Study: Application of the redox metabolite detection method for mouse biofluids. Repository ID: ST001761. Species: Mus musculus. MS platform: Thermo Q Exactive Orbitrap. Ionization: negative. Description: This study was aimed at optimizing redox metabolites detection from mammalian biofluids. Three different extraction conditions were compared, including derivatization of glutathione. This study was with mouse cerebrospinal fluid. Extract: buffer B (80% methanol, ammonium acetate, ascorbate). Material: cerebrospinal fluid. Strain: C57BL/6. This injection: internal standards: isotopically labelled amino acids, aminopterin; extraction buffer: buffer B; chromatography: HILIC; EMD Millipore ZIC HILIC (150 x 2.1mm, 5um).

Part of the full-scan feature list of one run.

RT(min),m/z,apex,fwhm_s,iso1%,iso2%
2.89,101.061,2.4e5,158,-,-
2.89,157.007,2.2e5,8,-,-
2.89,105.019,2.0e5,15,-,-
2.92,98.001,3.5e5,17,-,-
2.97,94.981,2.8e6,26,-,-
2.97,91.022,9.6e5,11,3,4
2.97,157.008,3.2e5,9,-,-
2.97,129.020,3.0e5,8,-,-
2.99,157.021,3.9e5,9,-,-
3.02,157.015,5.4e7,15,7,1
3.02,273.026,3.3e5,18,10,-
3.04,105.020,8.8e5,14,4,-
3.04,157.022,2.7e5,12,-,-
3.07,121.030,5.1e5,26,-,-
3.07,130.932,2.5e5,15,-,-
3.09,174.041,1.0e6,17,-,-
3.09,114.937,2.3e5,12,-,-
3.09,243.015,2.2e5,21,11,-
3.14,135.971,9.4e5,48,-,-
3.14,259.046,5.5e5,26,13,2
3.14,129.020,4.5e5,17,6,-
3.14,205.036,2.9e5,39,-,-
3.14,271.010,2.2e5,11,10,-
3.17,158.010,4.5e5,15,8,-
3.19,215.020,2.3e6,15,9,1
3.19,152.983,8.7e5,12,7,-
3.27,187.025,9.3e6,17,8,1
3.27,111.009,9.4e5,14,6,-
3.37,183.067,2.6e5,15,-,-
3.37,117.020,2.5e5,66,-,-
3.42,135.030,4.8e5,11,-,-
3.42,203.020,3.0e5,27,-,-
3.44,188.020,5.1e5,18,-,-
3.44,212.020,3.7e5,15,9,-
3.44,124.988,2.1e5,6,-,-
3.47,117.019,5.9e5,6,-,-
3.47,87.045,2.3e5,91,-,-
3.55,89.024,9.1e5,17,-,-
3.57,135.030,9.8e5,9,4,-
3.57,117.019,7.8e5,11,6,-
3.57,161.009,4.9e5,17,7,-
3.57,99.009,2.5e5,23,-,-
3.65,185.018,2.4e5,21,-,-
3.67,185.009,3.9e7,18,8,1
3.67,124.988,9.8e5,18,5,-
3.67,152.983,9.6e5,18,6,-
3.67,393.008,3.0e5,13,16,2
3.70,143.108,7.6e5,69,-,-
3.70,121.030,3.4e5,56,-,-
3.70,76.970,2.7e5,47,-,-
3.72,94.981,2.9e6,30,-,-
3.72,91.022,9.6e5,56,-,-
3.72,115.076,4.0e5,18,-,-
3.82,75.009,1.2e6,6,-,-
3.82,103.004,6.3e5,6,-,-
3.82,111.056,2.2e5,17,-,-
3.85,273.025,4.6e5,17,-,-
3.85,127.004,3.5e5,18,-,-
3.87,75.009,2.8e6,5,-,-
3.90,175.025,3.3e5,54,7,-
3.92,331.031,1.3e6,17,14,3
4.00,156.030,2.7e5,23,-,-
4.02,75.009,5.5e6,8,3,-
4.07,75.009,6.5e6,6,-,-
4.07,103.004,2.8e6,18,4,1
4.12,75.009,5.7e6,6,-,-
4.12,134.047,6.5e5,21,7,-
4.17,133.014,2.6e5,12,-,-
4.25,72.993,5.1e5,18,-,-
4.25,133.015,3.0e5,11,-,-
4.27,89.025,1.2e6,18,3,-
4.27,218.104,1.0e6,21,9,-
4.27,143.108,6.7e5,15,-,-
4.30,94.981,3.0e6,26,-,-
4.30,117.020,6.9e5,20,6,-
4.32,76.970,2.9e5,17,-,-
4.35,143.108,6.4e5,6,-,-
4.38,94.981,3.0e6,9,-,-
4.38,135.972,1.2e6,9,-,-
4.38,135.030,2.9e5,11,-,-
4.38,190.036,2.9e5,18,-,-
4.38,221.031,2.8e5,15,-,-
4.38,147.030,2.8e5,26,7,-
4.40,115.077,3.5e5,24,-,-
4.40,215.020,2.4e5,20,-,-
4.48,89.025,6.4e5,6,-,-
4.60,94.981,2.8e6,6,-,-
4.60,215.068,2.4e5,20,-,-
4.63,245.030,1.9e5,23,-,-
4.65,91.022,8.3e5,11,-,-
4.65,173.009,7.0e5,23,7,-
4.68,181.051,2.7e5,23,14,-
4.70,94.981,3.0e6,6,-,-
4.70,186.041,2.4e6,21,8,-
4.70,129.019,3.2e5,38,-,-
4.70,76.970,2.9e5,20,-,-
4.70,202.036,2.7e5,21,-,-
4.75,143.108,6.6e5,24,-,-
4.75,111.020,4.1e5,8,-,-
4.78,135.971,1.0e6,8,-,-
4.78,100.986,2.4e5,51,-,-
4.80,115.004,2.2e5,30,-,-
4.83,94.981,3.1e6,12,-,-
4.83,76.970,2.9e5,12,-,-
4.83,135.030,2.2e5,20,-,-
4.88,89.024,1.4e6,6,-,-
4.88,111.020,5.8e5,8,5,-
4.88,164.072,2.4e5,20,11,-
4.90,174.099,9.3e5,21,-,-
5.00,89.024,1.5e7,8,-,-
5.03,94.981,3.0e6,6,-,-
5.08,89.024,3.4e7,8,-,-
5.10,94.981,3.1e6,9,-,-
5.10,128.035,2.1e5,75,-,-
5.13,124.004,5.4e5,12,7,-
5.13,115.076,3.8e5,50,-,-
5.13,121.029,3.3e5,44,-,-
5.15,89.021,3.3e5,12,-,-
5.15,135.031,2.2e5,8,-,-
5.18,89.024,4.7e7,11,3,2
5.18,200.020,4.9e6,26,8,1
5.18,156.030,1.8e6,26,-,-
5.21,221.012,3.9e5,15,-,-
5.28,94.981,3.0e6,11,-,-
5.31,89.024,5.1e7,6,3,1
5.31,187.042,6.7e6,21,6,-
5.31,186.046,1.6e6,23,8,24
5.31,76.970,2.9e5,26,-,-
5.31,284.998,2.5e5,21,7,-
5.31,129.019,2.2e5,6,-,-
5.36,137.105,2.4e5,6,-,-
5.38,91.022,8.4e5,24,-,-
5.38,143.108,7.1e5,29,-,-
5.38,89.027,3.2e5,8,-,-
5.38,103.040,2.8e5,54,-,-
5.41,121.030,2.8e5,6,-,-
5.43,89.025,3.3e7,8,-,-
5.51,137.105,6.7e5,9,-,-
5.53,115.076,3.9e5,41,-,-
5.53,146.966,2.1e5,26,-,-
5.56,185.009,1.2e6,5,-,-
5.56,327.036,2.9e5,3,17,-
5.61,89.024,5.6e6,6,-,-
5.63,137.105,7.2e5,11,-,-
5.66,135.971,1.7e6,35,-,-
5.66,185.009,1.6e6,5,8,-
5.66,187.042,1.5e6,6,-,-
5.66,157.014,2.6e5,6,-,-
5.66,129.019,2.1e5,15,-,-
5.68,89.024,3.4e6,12,-,-
5.81,143.108,6.4e5,9,-,-
5.81,128.035,5.6e5,9,-,-
5.81,129.019,2.0e5,9,-,-
5.83,187.042,2.6e5,6,-,-
5.85,327.036,5.3e5,9,17,-
5.86,185.009,9.6e5,6,-,-
5.86,139.999,2.1e5,15,-,-
5.91,91.022,7.8e5,12,-,-
5.91,267.073,3.5e5,18,13,-
5.93,142.999,1.9e5,21,-,-
5.96,269.078,1.7e6,18,11,-
5.96,137.105,6.9e5,15,-,-
5.98,129.019,3.2e5,11,7,-
6.01,254.015,2.0e5,17,6,-
6.03,91.022,8.3e5,8,-,-
6.03,137.105,7.0e5,9,-,-
6.06,135.971,1.0e6,15,-,-
6.06,185.009,6.8e5,6,-,-
6.06,124.988,5.7e5,15,-,-
6.08,127.004,1.2e6,11,-,-
6.11,124.991,3.3e6,8,-,-
6.11,129.019,3.8e5,11,-,-
6.16,89.024,1.3e6,6,-,-
6.16,379.052,2.2e5,21,18,-
6.16,187.016,2.0e5,11,-,-
6.19,124.991,4.8e6,5,-,-
6.19,127.004,1.3e6,14,7,1
6.19,187.032,2.0e5,20,-,-
6.21,375.057,4.6e5,17,-,-
6.21,121.030,3.5e5,15,-,-
6.21,148.986,3.5e5,23,6,-
6.21,126.987,2.3e5,20,-,-
6.21,335.006,2.1e5,15,10,5
6.24,91.022,8.8e5,30,-,-
6.24,143.108,7.2e5,87,-,-
6.24,157.124,7.0e5,172,-,-
6.24,111.009,4.9e5,17,6,-
6.24,115.076,3.8e5,6,-,-
6.24,397.039,2.9e5,17,-,-
6.26,124.991,4.6e6,9,3,-
6.26,186.017,5.1e5,23,-,-
6.29,187.025,3.1e7,21,8,1
6.29,154.999,4.7e6,21,7,-
6.29,169.014,2.3e6,21,-,-
6.29,159.030,2.8e5,21,-,-
6.31,94.981,2.9e6,78,-,-
6.31,135.971,1.2e6,9,3,-
6.34,187.034,2.2e5,21,-,-
6.36,89.024,1.3e6,11,-,-
6.39,76.970,2.9e5,100,-,-
6.41,115.076,3.3e5,5,-,-
6.44,75.009,6.6e5,8,-,-
6.46,394.966,8.5e5,3,14,-
6.49,129.019,3.9e5,8,-,-
6.51,89.024,1.3e6,33,-,-
6.56,254.016,1.9e5,29,10,-
6.59,191.020,4.3e5,27,7,-
6.61,129.019,4.8e5,8,-,-
6.61,147.030,2.0e5,41,-,-
6.64,75.009,1.3e6,18,-,-
6.64,394.966,3.2e5,6,13,9
6.69,163.061,1.1e6,21,8,-
6.71,166.055,2.3e5,378,-,-
6.74,115.076,3.8e5,12,-,-
6.74,243.062,2.7e5,18,14,-
6.76,91.022,9.1e5,14,-,-
6.79,151.026,3.5e5,20,6,-
6.89,394.966,5.1e5,3,16,8
6.89,115.077,3.4e5,9,-,-
6.94,105.019,2.1e5,11,-,-
6.96,135.971,1.4e6,44,-,-
6.96,394.966,1.1e6,3,17,7
6.96,185.009,4.3e5,6,-,-
6.96,122.086,2.6e5,8,-,-
6.96,100.986,2.4e5,98,-,-
6.99,91.022,8.3e5,12,-,-
6.99,121.030,2.9e5,8,-,-
7.02,94.981,2.8e6,8,-,-
7.02,115.077,3.6e5,9,-,-
7.04,105.019,1.5e6,5,-,-
7.04,145.014,2.0e5,45,-,-
7.07,122.086,3.2e5,14,-,-
7.07,172.958,2.9e5,75,-,-
7.08,394.967,2.7e5,5,13,12
7.09,228.932,2.0e5,67,-,-
7.12,100.986,2.3e5,18,-,-
7.12,166.055,2.0e5,18,8,-
7.17,105.019,1.1e7,8,3,-
7.24,394.966,5.1e5,3,16,8
7.24,121.030,3.0e5,8,-,-
7.27,94.981,2.8e6,8,-,-
7.29,106.023,5.8e5,9,-,-
7.32,91.022,8.9e5,18,-,-
7.32,76.970,2.8e5,15,-,-
7.32,135.030,2.7e5,92,-,-
7.34,219.032,6.7e6,18,6,-
7.34,218.036,1.6e6,18,4,26
7.34,208.993,3.9e5,21,-,-
7.34,253.003,3.7e5,15,7,4
7.37,394.966,3.9e5,3,-,-
7.37,105.023,2.1e5,15,-,-
7.44,105.019,1.7e7,11,-,-
7.46,394.966,3.1e5,5,20,10
7.47,135.971,1.2e6,21,2,-
7.47,330.047,3.2e5,26,15,-
7.47,185.009,2.6e5,6,-,-
7.49,190.094,5.2e5,20,-,-
7.49,130.015,2.4e5,14,-,-
7.49,100.986,2.3e5,27,-,-
7.49,190.036,2.2e5,32,-,-
7.49,151.061,2.1e5,17,8,-
7.57,94.981,2.8e6,14,-,-
7.57,91.022,9.4e5,33,3,-
7.57,89.025,7.1e5,18,-,-
7.57,143.108,6.5e5,87,-,-
7.57,76.970,2.5e5,29,-,-
7.59,394.966,3.9e5,4,17,10
7.62,80.917,2.1e5,15,-,-
7.62,78.919,2.0e5,21,-,-
7.64,94.981,2.7e6,8,-,-
7.67,142.999,2.0e5,14,-,-
7.69,145.014,6.6e5,9,-,-
7.72,88.004,4.6e5,14,-,-
7.72,208.935,2.2e5,9,-,-
7.74,226.997,2.8e5,9,7,35
7.74,132.868,2.1e5,59,-,-
7.77,173.010,5.2e6,12,7,1
7.77,142.999,4.5e5,9,-,-
7.77,202.036,3.0e5,27,-,-
7.77,261.026,2.3e5,9,14,-
7.79,89.025,8.5e5,14,-,-
7.79,96.970,8.4e5,8,-,-
7.79,98.967,2.9e5,8,-,-
7.79,92.928,2.9e5,9,-,-
7.82,175.025,2.0e6,6,6,-
7.82,187.025,8.9e5,12,-,-
7.82,249.043,8.3e5,6,7,-
7.82,197.808,4.3e5,31,-,-
7.82,137.034,3.8e5,8,-,-
7.82,154.999,3.3e5,17,-,-
7.82,195.811,2.9e5,25,-,-
7.82,162.840,2.6e5,12,-,-
7.82,160.842,2.3e5,20,-,-
7.82,199.806,2.1e5,11,-,-
7.82,94.925,2.0e5,11,-,-
7.84,94.981,2.6e6,6,-,-
7.84,167.022,5.4e5,18,6,-
7.84,201.052,4.5e5,18,8,-
7.84,239.004,3.6e5,37,-,-
7.87,96.970,1.1e6,4,-,-
7.87,117.020,5.3e5,7,-,-
7.87,163.025,4.4e5,18,-,-
7.89,135.026,1.9e6,7,-,-
7.89,192.989,8.2e5,28,4,-
7.92,136.033,6.4e6,4,-,-
7.92,135.024,1.2e6,7,-,-
7.92,135.038,6.9e5,12,-,-
7.92,279.041,4.0e5,5,-,-
7.94,75.009,1.4e6,9,-,-
7.94,135.050,3.1e5,6,-,-
7.94,351.009,3.0e5,24,-,-
7.94,135.044,2.6e5,9,-,-
7.97,117.020,9.5e5,6,-,-
7.97,98.967,5.6e5,22,-,-
7.97,135.012,2.1e5,6,-,-
7.99,293.050,3.5e6,25,-,-
7.99,135.035,1.6e6,16,5,-
7.99,96.970,1.6e6,9,-,-
7.99,271.068,1.5e6,16,-,-
7.99,314.027,2.0e5,15,-,-
8.02,137.034,2.5e6,9,5,-
8.02,281.058,1.0e6,21,9,-
8.02,135.037,6.5e5,7,12,-
8.02,279.038,3.5e5,15,-,-
8.04,89.025,1.4e6,13,-,-
8.04,279.070,4.1e5,15,-,-
8.07,135.030,2.3e8,19,5,-
8.07,278.057,1.2e7,21,-,-
8.07,313.024,2.1e6,18,-,-
8.07,451.069,5.1e5,18,24,-
8.07,294.053,3.8e5,21,24,-
8.07,170.053,2.0e5,13,-,-
8.07,110.025,1.9e5,147,-,-
8.09,279.053,5.0e7,21,9,-
8.09,117.020,9.4e5,7,-,-
8.09,194.986,3.0e5,28,-,-
8.12,94.981,2.7e6,16,-,-
8.12,135.038,5.5e5,7,-,-
8.12,135.071,2.7e5,15,-,-
8.12,391.002,2.7e5,15,15,-
8.12,71.014,2.3e5,22,-,-
8.14,137.034,2.1e6,9,-,-
8.19,187.025,4.1e5,6,-,-
8.19,129.020,3.8e5,42,-,-
8.19,249.042,2.4e5,3,-,-
8.19,76.970,2.4e5,28,-,-
8.19,185.009,2.3e5,6,-,-
8.22,145.015,5.5e5,12,-,-
8.24,121.030,3.3e5,65,-,-
8.27,157.124,6.4e5,125,11,-
8.27,115.077,3.6e5,71,8,-
8.27,157.012,2.5e5,35,-,-
8.34,220.008,2.5e5,14,-,-
8.37,181.072,3.1e5,18,-,-
8.39,275.041,2.4e5,33,-,-
8.44,135.971,8.9e5,45,-,-
8.47,100.986,2.0e5,30,-,-
8.57,113.024,2.7e5,9,-,-
8.60,94.981,2.7e6,14,-,-
8.60,308.099,5.3e5,14,-,-
8.60,155.994,3.2e5,20,-,-
8.62,89.025,8.6e5,9,-,-
8.67,279.054,2.8e6,3,8,2
8.67,278.058,6.4e5,3,-,-
8.67,249.043,2.3e5,3,-,-
8.67,129.020,2.1e5,11,-,-
8.70,94.981,2.6e6,6,-,-
8.70,113.025,4.2e5,8,-,-
8.70,195.051,3.3e5,15,6,-
8.70,242.052,2.5e5,21,-,-
8.75,94.981,2.6e6,6,-,-
8.75,91.022,8.5e5,29,-,-
8.75,165.041,8.1e5,23,-,-
8.75,118.051,3.8e5,15,4,-
8.75,123.062,2.6e5,15,-,-
8.77,154.063,5.1e5,17,-,-
8.79,279.054,1.6e6,3,9,-
8.79,278.057,4.1e5,3,-,-
8.80,215.033,2.8e6,26,6,-
8.80,76.970,3.0e5,42,-,-
8.82,115.077,3.3e5,23,-,-
8.85,163.074,1.3e6,15,-,-
8.87,279.053,3.9e6,3,9,-
8.87,135.971,1.7e6,21,2,5
8.87,323.080,1.3e6,3,11,-
8.87,278.057,1.0e6,3,-,-
8.87,217.030,9.7e5,26,-,-
8.87,185.010,5.1e5,6,-,-
8.87,187.025,4.5e5,6,-,-
8.87,394.966,3.8e5,3,16,-
8.87,322.084,3.4e5,3,-,-
8.87,101.025,3.2e5,30,-,-
8.87,293.050,2.6e5,3,-,-
8.87,129.020,2.2e5,12,-,-
8.87,105.019,2.2e5,39,-,-
8.87,117.020,2.1e5,65,-,-
8.90,367.106,1.6e6,11,12,3
8.90,179.057,5.6e5,29,7,-
8.90,113.025,5.4e5,14,6,-
8.90,366.110,4.1e5,12,-,-
